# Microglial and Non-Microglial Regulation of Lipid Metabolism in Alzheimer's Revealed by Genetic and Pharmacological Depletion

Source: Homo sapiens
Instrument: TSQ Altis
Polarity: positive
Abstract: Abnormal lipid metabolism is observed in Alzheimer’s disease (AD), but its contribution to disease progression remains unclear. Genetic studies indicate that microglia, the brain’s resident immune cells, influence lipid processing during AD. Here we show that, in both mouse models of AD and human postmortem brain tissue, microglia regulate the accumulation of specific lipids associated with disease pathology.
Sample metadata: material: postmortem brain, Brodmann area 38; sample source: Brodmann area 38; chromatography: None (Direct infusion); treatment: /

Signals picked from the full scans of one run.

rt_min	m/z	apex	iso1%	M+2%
6.25	984.0	2.0e5	-	-
6.25	994.4	1.5e5	-	-
6.27	983.6	2.2e5	-	-
6.28	866.1	2.4e5	-	-
6.29	838.0	1.2e5	-	-
6.31	999.0	1.9e5	-	-
6.31	978.0	1.8e5	-	-
6.32	604.6	2.5e5	-	-
6.32	941.2	2.4e5	-	-
6.32	864.1	2.2e5	-	-
6.32	982.9	2.0e5	-	-
6.32	844.0	1.8e5	-	-
6.33	960.7	2.2e5	-	-
6.33	631.9	2.1e5	-	-
6.33	964.9	1.9e5	-	-
6.33	980.2	1.7e5	-	-
6.35	903.9	2.4e5	-	-
6.35	952.8	2.4e5	-	-
6.35	976.5	2.2e5	-	-
6.35	988.6	2.2e5	-	-
6.35	993.7	2.1e5	-	-
6.36	646.4	2.7e5	-	-
6.36	903.1	2.3e5	-	-
6.37	984.9	2.4e5	-	-
6.39	874.2	2.5e5	-	-
6.39	628.6	2.5e5	-	-
6.39	923.3	2.5e5	-	-
6.39	989.7	2.5e5	92	-
6.39	876.0	2.4e5	-	-
6.40	957.6	2.3e5	-	-
6.41	905.0	2.6e5	-	-
6.41	978.5	2.5e5	-	-
6.41	924.2	2.4e5	-	-
6.41	913.1	2.4e5	-	-
6.41	964.4	2.4e5	86	-
6.41	706.7	2.0e5	-	-
6.41	926.2	1.7e5	-	-
6.43	706.0	2.6e5	-	-
6.43	953.9	2.6e5	86	-
6.43	994.1	2.5e5	-	-
6.44	952.2	2.4e5	-	-
6.44	988.8	2.3e5	-	-
6.44	985.2	2.0e5	-	-
6.44	992.5	1.9e5	-	-
6.45	980.7	2.2e5	-	-
6.48	602.4	2.6e5	-	-
6.48	997.2	2.4e5	-	-
6.48	888.7	2.2e5	-	-
6.49	908.1	2.5e5	-	-
6.49	893.0	2.1e5	-	-
6.49	984.0	2.0e5	-	-
6.49	987.1	1.8e5	-	-
6.51	638.1	2.5e5	-	-
6.51	960.4	2.4e5	84	-
6.51	903.1	2.2e5	-	-
6.52	672.4	2.6e5	-	-
6.52	933.7	2.5e5	-	-
6.52	957.3	2.3e5	-	-
6.53	895.7	2.4e5	-	-
6.53	991.9	2.2e5	-	-
6.53	957.8	2.1e5	-	-
6.55	910.0	2.4e5	-	-
6.55	907.7	2.3e5	-	-
6.55	952.6	2.3e5	-	-
6.55	937.8	2.0e5	-	-
6.55	939.1	1.9e5	-	-
6.56	962.5	2.4e5	-	-
6.56	933.4	2.2e5	-	-
6.57	959.7	2.4e5	-	-
6.57	887.0	2.2e5	-	-
6.59	991.3	2.5e5	-	-
6.59	921.1	2.4e5	-	-
6.59	940.3	2.2e5	-	-
6.59	918.3	1.9e5	-	-
6.59	956.1	1.6e5	-	-
6.60	702.1	2.5e5	-	-
6.60	926.3	1.9e5	-	-
6.60	980.2	1.5e5	-	-
6.61	976.5	2.6e5	-	-
6.61	964.2	2.0e5	-	-
6.61	873.1	1.7e5	-	-
6.63	881.4	2.5e5	-	-
6.63	874.1	2.4e5	-	-
6.63	973.2	2.3e5	-	-
6.64	720.8	2.6e5	-	-
6.64	904.9	2.5e5	-	-
6.64	875.1	2.4e5	-	-
6.65	989.9	2.3e5	-	-
6.65	957.1	2.2e5	-	-
6.67	970.1	2.6e5	-	-
6.67	711.7	2.5e5	-	-
6.68	895.4	2.5e5	-	-
6.68	968.9	2.3e5	-	-
6.69	958.2	2.5e5	-	-
6.69	988.1	1.9e5	-	-
6.71	608.7	2.5e5	-	-
6.71	940.7	2.4e5	-	-
6.72	912.1	2.5e5	-	-
6.72	772.0	2.2e5	-	-
6.73	978.7	2.6e5	-	-
